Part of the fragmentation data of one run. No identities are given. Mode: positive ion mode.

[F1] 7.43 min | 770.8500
430.914 = 10%
362.926 = 25%
294.943 = 4%
226.951 = 100%
158.964 = 48%
90.978 = 34%

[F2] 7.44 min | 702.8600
430.913 = 4%
362.926 = 22%
294.939 = 5%
227.955 = 5%
226.951 = 100%
226.931 = 6%
158.964 = 48%
90.978 = 36%

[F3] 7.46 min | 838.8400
430.913 = 28%
362.926 = 26%
294.944 = 5%
227.958 = 5%
226.951 = 100%
158.964 = 49%
90.978 = 28%

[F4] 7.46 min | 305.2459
305.250 = 100%
287.240 = 15%
283.785 = 7%
269.230 = 10%
261.184 = 10%
261.149 = 9%
219.177 = 14%
201.165 = 14%
194.941 = 7%
170.966 = 34%
109.102 = 10%
104.875 = 6%
87.045 = 23%

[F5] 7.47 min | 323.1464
323.146 = 100%
287.240 = 1%
277.182 = 1%
255.057 = 3%
254.100 = 1%
252.132 = 1%
251.125 = 10%
189.053 = 2%
189.015 = 1%
186.116 = 1%
184.981 = 1%
172.099 = 3%
120.989 = 1%
101.061 = 1%
90.978 = 7%
87.045 = 1%
83.087 = 1%

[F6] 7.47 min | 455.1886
455.188 = 100%
414.274 = 1%
413.270 = 1%
387.254 = 1%
320.869 = 2%
252.967 = 4%
252.876 = 6%
184.983 = 3%
184.889 = 10%
101.061 = 1%
90.978 = 2%
87.045 = 2%

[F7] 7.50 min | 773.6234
773.624 = 100%
517.396 = 12%
515.317 = 4%
490.361 = 4%
489.358 = 10%
421.444 = 4%
355.073 = 5%
299.066 = 5%
298.977 = 23%
244.725 = 3%
230.988 = 12%
226.952 = 29%
196.136 = 3%
195.101 = 7%
162.998 = 28%
158.966 = 5%
109.102 = 17%
95.087 = 5%
93.959 = 3%
90.978 = 19%
90.973 = 5%
85.103 = 4%

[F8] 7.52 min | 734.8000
362.927 = 15%
327.009 = 6%
226.951 = 100%
158.964 = 57%
90.978 = 47%

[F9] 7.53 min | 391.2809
391.281 = 50%
347.224 = 5%
345.279 = 7%
325.139 = 5%
255.062 = 22%
189.052 = 5%
189.015 = 8%
188.093 = 5%
150.028 = 5%
149.023 = 100%
120.989 = 18%
90.978 = 6%
87.045 = 14%

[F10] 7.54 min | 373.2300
373.235 = 63%
333.245 = 14%
328.236 = 28%
328.201 = 7%
327.227 = 100%
327.193 = 14%
280.695 = 7%
238.954 = 22%
236.167 = 8%
171.890 = 7%
170.966 = 28%
131.071 = 6%
118.053 = 6%
90.977 = 91%

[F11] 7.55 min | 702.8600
430.912 = 5%
362.926 = 20%
294.939 = 4%
226.951 = 100%
158.964 = 54%
90.978 = 40%

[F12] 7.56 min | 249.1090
239.223 = 18%
182.895 = 22%
181.951 = 20%
110.017 = 16%
98.107 = 17%
95.051 = 15%
90.978 = 39%
88.982 = 15%
87.045 = 100%
81.071 = 23%

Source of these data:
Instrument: Q-Exactive
Preparation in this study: Methanol extracts of Rothia isolates analysed by non-targeted LC-MS/MS on a Q-Exactive.
Sample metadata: run type: medium control; extract: methanol
Data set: Rothia Isolates
Keywords: Metabolic profile, Rothia, Valinomycin, non-targeted LC-MS/MS
